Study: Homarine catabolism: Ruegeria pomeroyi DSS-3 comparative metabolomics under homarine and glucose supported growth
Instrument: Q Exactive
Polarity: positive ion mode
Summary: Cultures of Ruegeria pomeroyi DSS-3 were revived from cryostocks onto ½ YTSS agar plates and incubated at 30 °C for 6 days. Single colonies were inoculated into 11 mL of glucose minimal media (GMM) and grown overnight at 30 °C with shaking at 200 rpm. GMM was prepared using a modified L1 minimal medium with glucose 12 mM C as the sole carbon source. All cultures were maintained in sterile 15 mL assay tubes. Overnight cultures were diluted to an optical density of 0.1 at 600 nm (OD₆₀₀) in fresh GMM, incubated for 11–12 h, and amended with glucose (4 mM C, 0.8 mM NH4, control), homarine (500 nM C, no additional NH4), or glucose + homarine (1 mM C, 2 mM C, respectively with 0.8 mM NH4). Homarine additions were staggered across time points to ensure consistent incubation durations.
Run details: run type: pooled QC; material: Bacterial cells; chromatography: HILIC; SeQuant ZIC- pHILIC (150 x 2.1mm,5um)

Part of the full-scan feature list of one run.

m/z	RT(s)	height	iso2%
142.097	8	6.3e4	-
316.285	8	6.3e4	-
152.082	8	6.2e4	-
110.060	8	6.0e4	-
115.087	8	5.8e4	-
127.062	8	5.5e4	-
127.050	8	5.4e4	-
136.087	8	5.2e4	-
116.071	8	4.9e4	-
131.082	8	4.7e4	-
168.077	8	4.7e4	-
156.077	8	4.5e4	-
116.082	8	4.4e4	-
195.123	8	4.4e4	-
154.097	8	4.3e4	-
162.076	8	4.3e4	-
154.134	8	4.2e4	-
96.045	8	4.1e4	-
128.071	8	3.9e4	-
157.097	8	3.8e4	-
145.097	8	3.7e4	-
144.077	8	3.7e4	-
170.093	8	3.5e4	-
142.061	8	3.5e4	-
154.061	8	3.4e4	-
160.097	8	3.4e4	-
297.243	8	3.4e4	-
332.280	8	3.4e4	-
130.098	8	2.9e4	-
150.103	8	2.9e4	-
157.061	8	2.8e4	-
128.107	8	2.8e4	-
129.102	8	2.7e4	-
156.113	8	2.5e4	-
131.118	8	2.5e4	-
169.072	8	2.2e4	-
202.108	8	1.7e4	-
89.072	9	6.5e4	-
462.147	9	6.2e4	-
256.264	9	5.6e4	-
256.133	9	5.1e4	-
130.061	9	4.9e4	-
195.088	9	2.4e4	-
324.217	9	2.0e4	-
257.153	10	5.7e4	-
268.154	10	3.0e4	-
312.229	10	2.3e4	-
358.201	10	2.2e4	-
340.348	10	1.6e4	-
371.327	10	1.5e4	-
186.185	10	1.4e4	-
521.359	11	2.7e4	-
464.144	11	1.4e4	-
124.095	11	1.4e4	-
296.045	12	6.2e4	-
358.234	12	2.6e4	-
352.259	12	2.4e4	-
334.310	12	1.4e4	-
196.080	12	1.3e4	-
162.009	12	1.3e4	-
151.131	13	3.2e4	-
436.342	13	3.2e4	-
297.192	13	1.8e4	-
123.117	13	1.3e4	-
286.212	14	3.0e4	-
270.148	14	2.4e4	-
131.163	14	1.5e4	-
151.012	14	1.5e4	-
134.097	15	2.0e4	-
179.118	15	1.3e4	-
75.094	16	1.8e4	-
172.153	16	1.3e4	-
137.107	17	3.6e4	-
222.113	17	1.6e4	-
380.337	17	1.4e4	-
136.076	18	4.4e4	-
273.254	18	3.4e4	-
65.027	18	2.3e4	-
468.390	18	1.3e4	-
302.305	18	1.3e4	-
149.117	19	2.3e4	-
70.066	20	1.2e5	-
428.276	20	3.4e4	-
144.927	23	3.7e4	-
93.045	23	2.5e4	-
130.065	23	1.9e4	-
142.939	24	1.3e4	-
62.982	25	3.9e4	-
429.279	25	1.3e4	-
128.954	26	8.9e4	-
258.279	26	1.3e4	-
709.515	28	1.9e4	-
365.316	28	1.6e4	-
708.511	29	2.3e4	-
158.096	30	1.4e4	-
538.163	31	1.8e4	-
107.967	32	1.8e4	-
97.084	32	1.4e4	-
124.087	34	4.6e4	-
89.108	34	2.3e4	-
105.045	38	5.2e4	-
144.081	42	1.4e4	-
124.087	44	4.2e4	-
340.348	48	1.4e4	-
133.064	50	2.1e4	-
256.059	50	1.3e4	-
319.055	51	1.5e4	-
140.011	52	1.5e4	-
154.044	52	1.5e4	-
155.107	52	1.3e4	-
91.030	53	9.2e4	-
174.185	53	1.3e4	-
172.153	54	1.3e4	-
313.176	55	3.2e4	-
163.075	55	2.8e4	-
152.071	55	1.4e4	-
133.076	56	2.6e4	-
148.095	56	1.6e4	-
149.060	56	1.4e4	-
256.227	56	1.3e4	-
139.075	56	1.3e4	-
165.147	57	1.8e4	-
135.102	57	1.6e4	-
445.165	59	1.9e4	-
156.138	59	1.7e4	-
424.363	59	1.5e4	-
182.190	59	1.4e4	-
304.284	59	1.3e4	-
394.353	61	1.7e4	-
97.084	61	1.5e4	-
209.154	61	1.5e4	-
80.948	61	1.4e4	-
371.363	64	1.5e4	-
162.009	64	1.3e4	-
383.218	65	1.5e4	-
311.233	66	1.9e4	-
120.081	66	1.5e4	-
284.295	66	1.5e4	-
278.903	67	1.6e4	-
188.128	67	1.3e4	-
243.207	68	2.6e4	-
88.113	70	3.1e4	-
278.211	70	1.9e4	-
107.071	71	2.5e4	-
226.959	72	3.7e4	-
67.042	72	3.1e4	-
274.274	73	7.5e4	-
453.238	73	4.3e4	-
554.176	73	4.2e4	-
104.037	73	3.4e4	-
614.446	74	1.1e5	-
712.338	74	1.0e5	-
551.271	74	7.6e4	-
658.291	74	7.4e4	-
617.466	74	5.9e4	-
542.390	74	5.6e4	-
571.832	74	4.8e4	-
198.185	74	4.5e4	-
336.326	74	4.3e4	-
684.343	74	3.7e4	-
400.887	74	3.5e4	-
158.154	74	3.4e4	-
113.108	74	3.3e4	-
612.323	75	1.2e5	-
698.358	75	1.1e5	-
674.504	75	8.8e4	-
482.333	75	6.6e4	-
528.374	75	5.5e4	-
468.317	75	5.2e4	-
585.295	75	5.0e4	-
471.336	75	5.0e4	-
226.180	75	4.9e4	-
672.490	75	4.5e4	-
256.166	75	4.4e4	-
694.327	75	4.2e4	-
235.081	75	3.2e4	-
191.111	75	3.1e4	-
229.199	75	3.0e4	-
277.095	75	2.5e4	-
557.300	76	8.3e4	-
536.165	76	6.9e4	-
105.045	76	6.9e4	-
512.380	76	6.8e4	-
512.344	76	5.1e4	-
446.292	76	5.1e4	-
243.685	76	4.9e4	-
656.349	76	4.5e4	-
98.985	76	4.2e4	-
148.112	76	3.8e4	-
586.417	76	3.3e4	-
389.112	76	2.8e4	-
84.058	76	2.6e4	-
162.111	76	2.3e4	-
540.302	77	8.9e4	-
538.286	77	7.8e4	-
596.292	77	6.2e4	-
212.144	77	5.7e4	-
732.547	77	5.4e4	-
444.223	77	5.4e4	-
454.302	77	5.3e4	-
502.384	77	4.6e4	-
329.280	77	3.6e4	-
438.306	78	1.1e5	-
450.234	78	1.1e5	-
230.248	78	6.9e4	-
496.347	78	6.3e4	-
300.700	78	5.1e4	-
176.139	78	4.7e4	-
506.350	78	4.6e4	-
384.359	78	4.2e4	-
432.238	79	1.2e5	-
484.348	79	9.8e4	-
410.275	79	7.7e4	-
508.239	79	7.4e4	-
564.793	79	5.8e4	-
179.162	79	4.6e4	-
614.300	79	4.5e4	-
226.955	79	4.5e4	-
630.297	79	4.4e4	-
432.275	79	3.5e4	-
402.266	79	2.9e4	-
123.754	79	2.9e4	-
473.265	80	5.6e4	-
424.326	80	4.5e4	-
169.086	80	3.7e4	-
93.041	80	8.0e4	-
330.207	80	5.6e4	-
458.253	80	5.5e4	-
481.247	80	5.3e4	-
110.060	80	2.9e4	-
227.200	80	2.8e4	-
139.018	80	2.5e4	-
91.030	81	1.1e5	-
415.211	81	7.4e4	-
514.359	81	5.8e4	-
600.322	81	5.0e4	-
66.035	81	4.4e4	-
305.211	81	4.2e4	-
368.301	81	4.1e4	-
352.212	81	4.0e4	-
289.176	82	8.4e4	-
252.166	82	5.1e4	-
279.159	82	5.0e4	-
226.952	82	4.5e4	-
390.265	82	4.3e4	-
460.270	82	4.3e4	-
244.264	82	3.7e4	-
404.282	82	3.7e4	-
329.174	82	3.6e4	-
123.799	82	3.4e4	-
456.317	83	7.8e4	-
108.081	83	7.0e4	-
448.308	83	5.8e4	-
348.216	83	5.2e4	-
350.232	83	4.7e4	-
433.241	83	4.5e4	-
322.201	83	4.4e4	-
318.206	83	4.4e4	-
332.222	83	4.3e4	-
316.227	83	3.5e4	-
382.171	84	9.1e4	-
628.281	84	7.4e4	-
394.243	84	7.2e4	-
285.185	84	6.6e4	-
105.045	84	6.0e4	-
425.311	84	5.8e4	-
420.223	84	5.7e4	-
340.259	84	4.7e4	-
322.238	84	3.9e4	-
382.243	84	2.4e4	-
426.197	85	9.0e4	-
325.126	85	7.4e4	-
396.259	85	5.2e4	-
292.191	85	5.1e4	-
300.217	85	4.7e4	-
428.322	85	4.4e4	-
334.201	85	3.7e4	-
236.073	85	3.5e4	-
144.927	85	3.2e4	-
192.175	85	2.9e4	-
354.228	85	2.7e4	-
433.219	86	1.1e5	-
366.176	86	1.0e5	-
303.195	86	7.1e4	-
275.128	86	7.0e4	-
336.217	86	6.6e4	-
366.285	86	6.4e4	-
315.159	86	4.9e4	-
288.290	86	4.5e4	-
375.165	86	4.4e4	-
255.159	86	4.0e4	-
315.196	86	4.0e4	-
366.228	86	3.8e4	-
360.238	86	3.6e4	-
67.042	86	3.4e4	-
318.191	86	3.0e4	-
192.138	86	3.0e4	-
410.202	87	9.6e4	-
458.333	87	7.9e4	-
294.206	87	7.7e4	-
532.260	87	7.4e4	-
512.270	87	6.5e4	-
241.180	87	4.3e4	-
299.164	87	4.3e4	-
285.148	87	3.9e4	-
516.373	87	3.8e4	-
132.102	87	3.7e4	-
600.285	87	3.6e4	-
307.154	87	3.5e4	-
360.181	87	3.3e4	-
352.233	88	1.1e5	-
301.180	88	6.4e4	-
348.217	88	5.3e4	-
333.206	88	4.9e4	-
331.190	88	4.8e4	-
589.289	88	4.5e4	-
251.164	88	3.4e4	-
275.164	88	3.4e4	-
400.888	88	3.4e4	-
404.244	88	3.3e4	-
367.255	88	2.7e4	-
306.206	88	2.7e4	-
374.233	88	2.4e4	-
398.275	89	1.1e5	-
308.206	89	8.3e4	-
336.202	89	5.3e4	-
271.169	89	5.3e4	-
287.201	89	4.9e4	-
468.243	89	4.3e4	-
239.164	89	3.7e4	-
424.217	89	3.6e4	-
226.947	89	3.5e4	-
255.195	89	3.4e4	-
488.343	89	3.3e4	-
368.243	89	3.2e4	-
486.327	89	3.2e4	-
145.097	89	3.0e4	-
290.160	90	1.1e5	-
352.197	90	7.9e4	-
313.143	90	5.8e4	-
426.233	90	5.0e4	-
247.165	90	4.1e4	-
273.185	90	3.9e4	-
406.208	90	3.9e4	-
319.190	90	3.9e4	-
404.206	90	3.9e4	-
137.107	90	2.7e4	-
100.040	90	2.7e4	-
223.097	91	1.1e5	-
307.211	91	6.5e4	-
327.257	91	5.1e4	-
323.178	91	4.7e4	-
346.201	91	4.4e4	-
249.185	91	4.2e4	-
269.154	91	3.8e4	-
253.180	91	3.7e4	-
107.061	91	3.6e4	-
237.185	91	3.4e4	-
191.164	91	3.3e4	-
111.081	91	3.2e4	-
310.201	91	2.9e4	-
347.170	91	2.9e4	-
325.205	91	1.0e5	-
308.134	91	5.0e4	-
273.148	91	4.1e4	-
472.348	91	4.0e4	-
424.327	91	3.3e4	-
151.112	91	3.3e4	-
334.186	91	3.2e4	-
140.011	91	2.7e4	-
343.116	91	2.4e4	-
293.138	92	1.1e5	-
336.165	92	1.1e5	-
530.280	92	1.0e5	-
195.138	92	9.0e4	-
228.150	92	8.9e4	-
239.128	92	6.2e4	-
378.213	92	5.6e4	-
394.208	92	5.4e4	-
291.144	92	5.4e4	-
370.280	92	5.0e4	-
350.196	92	4.7e4	-
356.192	92	3.9e4	-
362.181	92	3.5e4	-
231.123	92	3.3e4	-
221.154	92	3.3e4	-
488.306	92	3.0e4	-
249.149	92	2.7e4	-
304.190	92	2.7e4	-
310.165	92	2.7e4	-
193.159	92	2.6e4	-
422.239	92	2.6e4	-
167.143	92	2.2e4	-
158.154	93	9.3e4	-
354.249	93	8.9e4	-
492.324	93	7.5e4	-
163.075	93	7.3e4	-
136.022	93	4.2e4	-
225.148	93	3.7e4	-
318.155	93	3.7e4	-
